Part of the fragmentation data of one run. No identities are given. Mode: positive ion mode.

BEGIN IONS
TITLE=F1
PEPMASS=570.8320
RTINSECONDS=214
465.258 24
464.760 64
454.226 15
244.129 12
229.154 31
227.103 48
221.098 15
215.139 23
213.161 46
201.123 16
199.109 26
197.128 16
185.166 100
177.088 23
150.061 14
136.079 13
129.105 16
120.083 12
END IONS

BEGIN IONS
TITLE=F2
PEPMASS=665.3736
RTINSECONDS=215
665.375 12
603.312 22
513.280 10
487.258 11
486.250 25
458.262 14
387.183 25
330.164 23
247.108 12
229.117 100
219.133 60
215.137 17
201.122 61
187.146 12
173.130 11
159.079 10
129.106 27
120.068 12
END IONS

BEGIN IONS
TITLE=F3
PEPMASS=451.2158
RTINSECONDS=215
281.114 3
263.109 3
229.117 4
213.086 3
211.144 3
183.151 5
173.131 7
167.093 4
159.093 7
143.121 28
136.080 6
130.069 4
129.103 12
121.086 3
120.084 100
110.076 5
103.059 4
86.101 11
END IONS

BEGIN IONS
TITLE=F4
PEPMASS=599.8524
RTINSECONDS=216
599.851 53
441.270 17
397.243 14
371.228 23
272.166 20
230.160 15
229.154 100
229.119 24
215.139 20
201.124 41
199.181 18
185.166 23
175.117 16
173.130 15
171.116 35
136.078 21
129.105 25
120.084 38
END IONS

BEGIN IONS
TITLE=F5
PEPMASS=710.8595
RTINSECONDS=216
690.316 11
506.226 39
436.193 25
435.186 100
414.244 11
373.169 23
286.135 14
244.130 18
229.155 13
229.116 17
228.132 16
219.135 13
215.139 11
211.145 21
201.121 12
187.111 15
116.073 11
86.102 13
END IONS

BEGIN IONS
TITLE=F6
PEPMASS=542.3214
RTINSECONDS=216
295.127 42
247.113 28
242.186 27
229.154 81
217.135 30
215.140 26
213.156 33
201.126 33
201.089 26
187.109 23
185.166 52
183.150 28
173.130 100
159.091 25
136.079 28
129.106 43
110.075 29
86.102 40
END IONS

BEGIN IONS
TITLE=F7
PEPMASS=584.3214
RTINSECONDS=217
584.325 9
480.255 15
479.756 51
479.255 65
424.213 12
357.210 11
308.197 10
244.127 8
229.155 14
226.120 8
211.144 60
184.155 13
183.151 100
155.087 11
147.115 8
136.080 12
129.105 8
86.102 8
END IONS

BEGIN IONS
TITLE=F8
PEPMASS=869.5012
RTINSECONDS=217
869.504 55
683.367 35
666.335 16
628.320 16
599.359 28
598.354 100
581.342 32
580.345 56
570.359 31
570.297 18
553.267 13
485.270 16
467.253 22
371.225 19
272.159 44
259.093 15
231.099 12
203.101 14
END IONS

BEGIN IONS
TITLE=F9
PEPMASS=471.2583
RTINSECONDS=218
428.259 97
411.233 35
248.141 34
242.147 40
231.111 54
230.126 39
215.136 55
201.123 36
197.130 63
183.147 50
175.122 74
169.135 87
158.093 39
143.120 47
120.084 49
110.074 40
101.076 56
86.102 100
END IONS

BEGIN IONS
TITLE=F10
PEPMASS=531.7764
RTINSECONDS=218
373.157 18
316.160 22
271.141 17
247.115 21
241.082 17
237.123 16
229.119 18
215.136 16
201.123 33
183.151 15
155.081 20
147.116 17
136.078 21
129.106 100
120.085 39
102.059 26
86.102 19
84.086 22
END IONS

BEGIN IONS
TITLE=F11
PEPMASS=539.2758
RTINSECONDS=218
530.278 34
529.275 67
283.177 100
279.128 22
277.123 17
276.134 32
247.111 41
229.151 22
228.137 31
215.100 26
201.123 50
197.126 28
186.124 35
173.128 19
129.105 56
120.083 17
104.055 23
86.103 25
END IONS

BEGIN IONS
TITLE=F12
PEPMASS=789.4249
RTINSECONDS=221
789.427 100
544.284 4
473.247 3
455.228 5
374.174 4
356.162 5
326.171 3
300.165 3
244.134 3
229.154 4
201.121 5
187.105 3
183.156 2
175.122 6
138.055 3
129.108 3
120.086 3
86.100 5
END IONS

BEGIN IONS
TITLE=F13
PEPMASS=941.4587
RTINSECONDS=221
941.459 48
743.345 28
742.354 64
741.343 100
703.367 19
575.325 15
574.323 10
560.270 18
531.204 20
504.253 21
503.248 46
411.261 14
374.205 17
298.174 8
293.114 16
211.145 28
204.088 9
183.151 12
END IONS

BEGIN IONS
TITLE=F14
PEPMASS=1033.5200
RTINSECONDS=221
1033.527 83
1031.543 13
1030.560 10
619.305 13
600.347 31
599.342 100
581.330 22
571.322 11
529.301 12
528.300 20
508.240 11
506.223 31
486.252 29
436.193 23
435.190 91
415.219 11
329.161 10
186.080 14
END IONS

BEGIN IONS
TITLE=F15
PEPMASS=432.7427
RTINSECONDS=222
391.196 26
373.185 16
363.199 11
357.215 11
339.198 12
244.129 74
233.166 19
231.149 14
226.120 37
201.124 35
173.131 63
159.078 24
131.084 31
129.106 100
120.085 30
113.075 15
86.101 45
84.087 22
END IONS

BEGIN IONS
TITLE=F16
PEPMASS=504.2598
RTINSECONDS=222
358.211 35
357.213 100
308.173 20
263.137 24
243.135 16
226.119 40
215.141 18
203.140 68
198.124 15
195.088 52
178.062 22
167.093 14
155.083 62
132.105 61
129.106 18
120.082 28
110.075 18
86.102 31
END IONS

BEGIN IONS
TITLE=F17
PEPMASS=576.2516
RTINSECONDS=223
486.222 34
415.182 26
378.162 31
357.213 100
344.143 25
263.139 39
256.163 28
231.059 30
226.117 31
203.142 27
201.124 36
187.110 26
185.167 50
185.129 33
185.055 24
157.136 33
129.105 34
120.083 29
END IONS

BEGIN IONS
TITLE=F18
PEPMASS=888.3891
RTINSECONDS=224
888.394 100
705.313 3
611.338 4
561.211 3
523.293 2
522.202 5
455.236 4
454.226 7
435.173 9
407.177 4
401.202 6
367.197 9
310.175 6
288.100 10
273.157 4
262.118 3
186.125 5
129.108 7
END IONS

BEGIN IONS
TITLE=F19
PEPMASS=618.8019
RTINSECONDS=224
618.805 100
562.277 13
517.304 25
431.237 16
389.215 20
302.150 14
290.147 25
263.101 21
261.124 32
229.154 11
229.116 18
215.140 11
201.125 15
187.110 13
175.120 25
159.093 11
129.106 11
120.085 51
END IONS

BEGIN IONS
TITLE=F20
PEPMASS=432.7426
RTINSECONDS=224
302.150 14
263.141 44
244.131 30
226.118 15
217.130 24
216.123 100
215.117 15
201.123 23
199.104 21
197.130 16
188.071 16
173.128 39
159.076 25
143.121 19
129.105 52
120.085 49
86.102 22
84.088 24
END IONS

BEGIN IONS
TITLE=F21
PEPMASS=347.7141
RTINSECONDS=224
344.169 27
302.159 13
268.175 12
252.157 16
251.149 100
250.162 8
233.143 18
225.128 6
224.160 9
223.156 72
206.132 9
178.138 21
138.070 9
132.105 19
129.107 5
110.075 62
86.101 20
84.088 6
END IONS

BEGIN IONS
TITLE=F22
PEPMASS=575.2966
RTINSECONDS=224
358.210 22
357.212 100
337.154 16
284.192 17
243.131 18
229.155 26
229.119 23
226.121 27
215.136 20
203.139 17
201.126 30
185.165 17
173.129 19
155.081 39
136.079 19
132.105 27
129.105 28
120.082 28
END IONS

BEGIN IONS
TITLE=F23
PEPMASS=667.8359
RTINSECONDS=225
667.842 7
664.314 5
602.291 6
566.771 7
403.196 7
358.206 25
357.212 100
260.159 8
257.124 5
229.155 5
229.119 12
226.120 20
214.120 5
203.139 13
198.123 5
186.089 6
155.083 17
86.103 5
END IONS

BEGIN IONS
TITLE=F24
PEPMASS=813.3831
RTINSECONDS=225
813.385 100
811.452 29
804.883 17
804.388 16
651.314 26
598.355 40
524.260 18
523.285 32
522.274 94
457.237 19
440.215 25
370.209 38
354.181 21
353.178 36
243.150 19
242.149 55
214.157 34
147.117 32
END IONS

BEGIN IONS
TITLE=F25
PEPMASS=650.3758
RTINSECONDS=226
650.379 22
559.340 22
458.296 21
344.191 18
298.138 16
244.132 17
229.154 28
229.116 25
227.109 19
226.122 18
215.141 64
201.124 17
187.145 100
187.108 34
169.100 21
129.107 24
120.083 23
104.058 24
END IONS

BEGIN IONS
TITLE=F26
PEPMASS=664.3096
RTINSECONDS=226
403.196 24
357.211 100
245.118 15
244.126 18
243.137 14
229.155 24
227.103 14
226.117 34
215.139 18
203.142 12
201.124 12
187.106 16
185.131 11
155.084 32
136.076 24
129.104 12
120.088 17
110.076 15
END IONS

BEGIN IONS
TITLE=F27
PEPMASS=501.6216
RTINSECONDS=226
487.334 26
374.216 22
340.184 29
328.148 28
286.151 27
227.103 97
215.139 54
213.160 57
201.124 21
199.109 73
187.144 30
185.166 100
171.115 39
136.079 56
129.105 55
120.084 20
102.060 21
86.102 59
END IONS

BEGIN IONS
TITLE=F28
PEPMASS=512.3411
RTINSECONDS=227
285.202 9
284.194 28
229.155 8
229.119 7
201.126 9
199.182 8
185.167 8
183.151 11
183.111 7
172.118 10
171.115 100
143.120 63
136.079 11
129.105 22
120.084 14
116.075 18
110.076 8
86.102 40
END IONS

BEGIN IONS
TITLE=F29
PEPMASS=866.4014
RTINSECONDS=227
866.408 100
848.380 5
753.357 6
656.359 4
606.276 5
534.228 8
516.213 11
491.262 11
434.240 6
433.167 13
376.150 6
333.191 15
274.116 5
263.106 5
256.096 5
244.130 5
187.109 5
173.132 7
END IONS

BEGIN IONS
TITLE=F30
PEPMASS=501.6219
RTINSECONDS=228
487.333 24
340.183 23
328.146 21
263.140 12
229.154 14
228.105 11
227.103 69
215.142 22
213.161 47
199.108 48
186.170 18
185.165 100
181.101 11
159.093 12
136.077 25
129.105 22
120.084 30
86.102 32
END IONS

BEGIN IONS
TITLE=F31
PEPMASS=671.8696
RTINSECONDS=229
566.799 16
566.299 48
565.796 100
529.271 18
486.216 12
343.198 13
340.185 22
263.139 28
258.108 10
247.114 10
227.102 38
214.161 10
213.160 67
199.110 13
187.075 12
186.169 14
185.166 79
86.101 11
END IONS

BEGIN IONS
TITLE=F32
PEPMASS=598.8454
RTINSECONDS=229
455.213 10
421.731 6
355.233 28
330.162 6
328.244 12
327.240 47
327.128 7
275.171 9
243.152 19
242.151 100
237.134 6
229.154 12
185.129 35
158.138 7
157.134 56
143.120 8
129.104 9
86.100 9
END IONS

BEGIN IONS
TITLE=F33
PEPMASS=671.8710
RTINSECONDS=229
566.804 23
566.297 77
565.791 84
371.186 28
343.193 33
300.149 21
283.177 22
263.139 40
256.168 21
227.102 50
215.141 24
213.158 62
201.123 22
197.130 20
187.107 19
185.166 100
129.105 25
120.082 36
END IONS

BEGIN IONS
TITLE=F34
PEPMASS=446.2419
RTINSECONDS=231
390.212 65
350.216 36
345.194 13
263.138 25
251.150 12
240.131 15
238.136 17
237.135 100
220.109 24
209.139 24
204.135 90
170.062 12
166.062 40
159.094 73
147.116 18
130.069 17
129.105 47
110.077 26
END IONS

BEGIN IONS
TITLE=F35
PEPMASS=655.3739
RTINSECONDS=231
584.334 19
513.304 13
472.256 22
471.256 100
454.234 24
385.243 18
325.186 19
296.197 15
280.168 15
263.141 15
261.160 11
260.159 26
229.151 12
212.104 37
201.124 17
187.106 12
147.079 73
120.084 15
END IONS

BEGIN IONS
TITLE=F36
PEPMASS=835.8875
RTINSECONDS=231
833.401 37
832.466 25
816.462 19
689.365 19
653.387 27
635.258 25
522.261 42
522.179 19
521.255 100
520.254 20
453.181 56
433.236 18
389.212 38
344.143 25
340.190 17
332.119 20
280.131 63
229.148 24
END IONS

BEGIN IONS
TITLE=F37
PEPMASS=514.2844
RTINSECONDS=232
441.197 28
301.181 40
284.196 28
229.153 43
213.089 100
201.123 69
199.182 23
197.127 24
191.086 54
185.093 38
183.154 21
173.128 46
171.115 30
143.083 58
129.106 47
120.083 35
104.055 31
86.102 45
END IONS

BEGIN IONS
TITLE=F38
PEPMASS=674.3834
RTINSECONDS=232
412.254 18
384.258 16
341.217 20
313.186 18
299.172 15
284.194 7
264.140 19
263.138 100
228.136 21
217.137 8
211.144 11
201.127 8
200.104 7
185.130 21
183.150 9
173.130 9
157.137 16
129.109 11
END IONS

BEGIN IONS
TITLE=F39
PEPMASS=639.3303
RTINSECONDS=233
639.329 22
284.199 27
263.100 24
245.114 31
244.128 24
242.147 27
237.133 20
229.155 24
215.138 23
213.160 89
199.110 22
187.147 22
185.166 100
185.129 21
159.093 32
147.082 27
129.105 57
120.084 82
END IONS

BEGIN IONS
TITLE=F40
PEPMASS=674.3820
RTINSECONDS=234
412.254 18
384.265 19
341.214 30
299.173 19
264.144 14
263.140 100
228.135 17
217.135 17
215.141 16
212.104 11
211.146 13
197.126 12
185.129 32
183.150 17
157.100 14
155.086 11
129.106 12
120.084 27
END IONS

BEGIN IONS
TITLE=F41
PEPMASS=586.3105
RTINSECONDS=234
277.153 13
229.151 17
228.135 14
215.140 14
213.160 38
211.146 12
201.124 20
197.123 16
187.107 12
185.166 100
173.092 29
159.095 18
147.080 12
136.079 12
129.106 33
120.085 26
104.058 15
86.101 31
END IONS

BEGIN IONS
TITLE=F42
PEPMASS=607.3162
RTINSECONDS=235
607.307 13
280.137 17
279.134 85
261.158 17
245.130 14
244.128 100
229.131 14
228.137 13
227.176 18
185.130 13
182.084 12
173.126 22
155.086 20
147.076 12
136.078 27
120.088 25
116.077 15
86.100 13
END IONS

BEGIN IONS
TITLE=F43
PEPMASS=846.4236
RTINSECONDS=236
844.470 4
844.407 4
843.468 4
808.008 7
728.395 4
541.292 4
539.316 6
470.258 6
415.211 4
371.194 4
357.207 5
300.161 4
245.131 19
244.129 100
229.152 9
204.087 5
187.110 6
155.083 6
END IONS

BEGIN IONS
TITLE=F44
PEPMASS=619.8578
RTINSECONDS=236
511.322 7
429.270 11
383.263 9
298.177 9
270.179 12
261.148 8
245.190 8
244.126 9
231.094 7
230.156 12
229.155 100
229.116 13
213.158 9
187.109 10
171.112 8
129.105 15
120.086 9
86.101 17
END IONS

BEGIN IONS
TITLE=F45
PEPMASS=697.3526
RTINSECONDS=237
697.355 39
516.280 62
499.279 28
498.267 54
494.269 59
493.262 100
488.284 20
475.253 30
403.194 23
385.185 18
380.147 45
312.190 24
251.104 40
223.106 37
215.142 29
201.127 25
199.109 18
120.083 20
END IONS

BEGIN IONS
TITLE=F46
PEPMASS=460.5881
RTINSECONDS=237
414.236 15
364.157 21
315.170 15
277.115 21
249.123 29
244.165 66
235.110 60
226.154 19
226.119 21
207.115 56
183.151 16
159.115 24
129.105 75
120.085 100
110.078 14
104.056 14
102.059 16
84.087 17
END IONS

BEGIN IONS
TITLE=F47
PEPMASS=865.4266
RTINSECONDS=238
865.432 46
847.418 16
746.372 43
675.346 25
634.295 22
633.284 39
562.253 24
528.257 48
453.195 16
447.222 21
385.244 25
344.145 24
301.152 27
300.157 100
229.116 16
213.122 18
185.132 22
120.086 21
END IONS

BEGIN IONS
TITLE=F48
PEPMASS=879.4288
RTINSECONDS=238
879.423 8
877.513 12
877.448 16
876.448 7
871.424 7
616.258 8
615.202 7
479.775 7
469.243 7
318.188 7
288.157 12
280.153 6
275.095 7
248.152 7
213.124 9
188.114 20
187.110 100
159.115 15
END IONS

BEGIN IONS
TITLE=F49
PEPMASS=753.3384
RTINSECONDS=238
591.277 10
525.289 10
486.184 16
474.189 9
468.172 11
415.143 12
394.158 13
280.135 14
279.133 100
272.175 11
259.093 10
258.128 9
245.078 17
215.138 11
203.067 8
187.106 11
173.094 12
136.076 9
END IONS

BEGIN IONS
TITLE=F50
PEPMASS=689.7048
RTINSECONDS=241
674.362 23
538.261 21
488.281 18
392.187 18
350.219 16
343.193 21
311.217 26
310.210 55
263.137 17
249.161 17
237.133 53
229.156 26
215.141 100
201.126 19
197.127 40
187.145 56
136.079 35
129.108 16
END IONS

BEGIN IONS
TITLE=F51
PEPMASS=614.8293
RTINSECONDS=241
572.411 11
458.307 20
401.167 9
344.148 23
284.138 9
263.136 10
246.083 10
245.078 100
242.152 10
229.158 26
227.102 11
217.083 42
216.089 9
215.139 14
136.078 12
129.107 17
120.085 9
86.100 12
END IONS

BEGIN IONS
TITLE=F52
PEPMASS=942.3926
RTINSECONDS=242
942.396 100
940.485 5
930.300 8
856.409 10
855.409 19
757.338 11
756.338 25
701.237 5
645.262 5
644.262 12
643.255 43
573.221 10
572.222 38
502.186 11
501.182 36
473.183 7
388.102 14
369.129 11
END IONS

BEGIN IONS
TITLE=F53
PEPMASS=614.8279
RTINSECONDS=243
541.303 12
485.266 12
458.310 12
284.200 14
263.138 19
245.076 43
243.130 17
230.154 10
229.156 100
227.178 9
217.083 27
215.134 16
201.126 10
159.094 10
129.104 10
110.075 14
102.060 11
86.102 11
END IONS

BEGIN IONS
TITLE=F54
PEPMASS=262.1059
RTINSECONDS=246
216.102 34
180.084 13
174.092 15
173.083 49
172.078 100
170.099 21
156.082 39
155.073 9
154.068 17
144.082 26
131.076 10
130.068 37
129.073 28
128.065 43
117.069 12
115.058 14
103.060 24
91.059 94
END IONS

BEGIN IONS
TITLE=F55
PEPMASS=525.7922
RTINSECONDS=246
460.292 9
387.185 11
258.145 9
254.154 17
244.131 11
233.162 11
216.101 11
205.119 100
201.124 9
187.107 16
173.129 12
159.115 24
159.081 27
131.085 13
129.106 15
120.083 9
118.091 23
86.104 10
END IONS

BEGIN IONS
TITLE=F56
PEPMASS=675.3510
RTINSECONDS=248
452.206 27
451.203 100
310.212 9
303.149 7
302.146 10
263.140 22
247.114 11
243.132 8
229.123 9
219.133 7
215.143 10
201.126 7
197.125 11
187.145 16
185.161 8
159.094 8
129.109 7
86.100 9
END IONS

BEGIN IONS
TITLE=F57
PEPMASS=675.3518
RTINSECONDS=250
528.339 7
452.199 21
451.200 100
302.151 14
274.156 6
263.139 7
256.166 6
247.116 13
245.120 6
230.112 6
229.156 6
215.135 11
201.121 10
183.150 6
166.089 6
129.106 10
120.083 7
86.102 6
END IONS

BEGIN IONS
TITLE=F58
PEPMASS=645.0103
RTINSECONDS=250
358.213 23
357.214 100
302.143 12
244.092 11
229.154 12
226.114 25
215.142 15
203.139 15
201.126 12
200.141 12
169.099 12
159.091 18
157.139 13
155.083 29
136.078 19
132.104 49
129.105 13
84.087 20
END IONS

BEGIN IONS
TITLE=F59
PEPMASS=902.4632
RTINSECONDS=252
902.460 7
538.274 3
516.304 4
498.281 5
482.278 4
481.281 3
480.284 12
470.301 8
470.248 2
463.266 3
462.271 3
359.222 3
358.217 18
357.212 100
339.205 3
226.120 12
187.108 2
END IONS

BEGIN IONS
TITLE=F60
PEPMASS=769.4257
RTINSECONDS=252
516.299 18
514.304 4
499.282 4
498.291 13
488.267 5
486.237 4
481.281 16
480.275 100
462.268 26
460.206 7
355.263 5
337.256 9
228.150 6
217.135 5
215.139 6
187.145 6
159.120 4
129.110 5
END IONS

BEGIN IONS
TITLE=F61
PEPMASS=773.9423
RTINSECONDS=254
517.304 7
516.299 23
500.285 3
499.289 6
498.286 18
482.275 9
481.279 32
480.276 100
464.269 3
463.269 9
462.265 31
355.262 2
337.254 4
126.025 3
END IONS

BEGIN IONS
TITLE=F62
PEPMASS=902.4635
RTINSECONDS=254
899.815 2
728.028 3
499.295 2
498.294 3
481.278 4
480.276 12
471.259 2
470.289 4
462.265 3
359.219 4
358.217 18
358.185 5
357.213 100
339.203 2
226.117 7
155.083 2
126.024 3
END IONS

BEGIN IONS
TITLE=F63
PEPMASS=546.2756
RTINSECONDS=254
480.275 12
330.129 18
300.129 13
288.136 10
268.165 12
263.137 21
240.171 13
231.115 30
211.142 10
204.124 20
203.122 100
183.151 14
158.101 31
155.083 40
129.105 16
127.091 23
110.076 13
104.058 26
END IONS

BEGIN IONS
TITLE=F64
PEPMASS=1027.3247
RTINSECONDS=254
517.296 13
516.298 76
512.269 2
498.284 25
482.276 3
481.280 16
480.277 100
463.270 3
462.267 14
279.127 3
END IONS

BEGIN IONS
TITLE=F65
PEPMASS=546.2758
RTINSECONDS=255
462.269 9
330.131 10
300.131 18
268.164 9
263.142 9
240.172 16
231.115 13
211.148 7
204.125 10
203.122 100
200.139 13
183.152 28
158.102 42
155.084 45
129.106 16
127.090 21
110.075 12
104.056 17
END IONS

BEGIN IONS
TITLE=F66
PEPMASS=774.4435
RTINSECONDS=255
518.294 2
517.302 6
516.297 20
499.290 5
498.287 15
483.279 2
482.279 9
481.279 31
480.277 100
464.262 3
463.267 5
462.265 23
355.258 3
337.249 3
126.026 2
END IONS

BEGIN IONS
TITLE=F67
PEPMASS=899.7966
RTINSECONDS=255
896.411 4
728.361 3
728.026 4
538.270 5
516.296 5
498.291 5
481.279 9
480.274 14
470.299 7
470.254 3
464.274 4
462.262 9
359.225 4
359.193 3
358.219 19
357.212 100
226.121 7
204.088 4
END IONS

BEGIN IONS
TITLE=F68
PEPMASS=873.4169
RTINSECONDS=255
644.254 36
643.255 86
573.222 36
572.220 100
502.186 19
501.182 64
481.278 20
480.277 58
474.192 12
473.189 32
462.267 19
388.096 44
256.167 11
231.064 12
229.154 12
187.107 12
126.022 12
120.085 13
END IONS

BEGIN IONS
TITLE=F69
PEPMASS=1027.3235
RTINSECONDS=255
517.300 7
516.298 54
514.278 3
499.289 4
498.284 16
481.278 15
480.276 100
462.264 9
END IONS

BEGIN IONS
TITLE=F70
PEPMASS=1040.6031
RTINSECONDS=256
1034.599 5
1033.604 19
1032.599 44
1031.591 79
539.286 7
538.280 18
534.323 7
533.321 13
518.312 3
517.301 14
516.298 54
499.296 7
498.288 20
482.281 11
481.284 35
480.277 100
463.272 4
462.263 12
END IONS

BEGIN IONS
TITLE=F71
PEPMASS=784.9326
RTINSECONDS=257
540.277 2
539.281 13
538.277 33
534.334 3
533.320 6
517.300 9
516.296 21
499.286 8
498.289 23
483.277 3
482.274 9
481.279 26
480.275 100
464.274 2
463.267 5
462.267 13
337.250 3
126.024 3
END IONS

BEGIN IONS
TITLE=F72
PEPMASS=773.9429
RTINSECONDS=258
517.301 3
516.297 9
500.289 2
499.289 6
498.287 20
483.278 2
482.277 9
481.280 29
480.275 100
463.268 6
462.266 21
355.264 2
337.251 3
126.026 4
END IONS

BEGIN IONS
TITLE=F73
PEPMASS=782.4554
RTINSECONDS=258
539.279 6
538.278 17
534.319 4
533.325 6
518.309 2
517.300 6
516.298 25
500.294 4
499.291 8
498.286 32
482.277 11
481.280 30
480.277 100
464.264 3
463.271 6
462.266 23
355.262 2
337.256 3
END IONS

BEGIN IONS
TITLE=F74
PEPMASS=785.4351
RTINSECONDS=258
540.279 3
539.285 11
538.279 39
533.320 6
517.304 5
516.297 20
500.283 6
499.292 8
498.286 28
483.276 4
482.277 11
481.278 36
480.276 100
464.271 4
463.272 8
462.265 22
337.250 3
126.025 4
END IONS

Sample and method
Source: Mus musculus
Instrument: maXis 4G
Treatment: taurocholic acid gavage
Material: duodenum
Extract: methanol-water (7:3)
Dataset: Bile acids gavage experiment
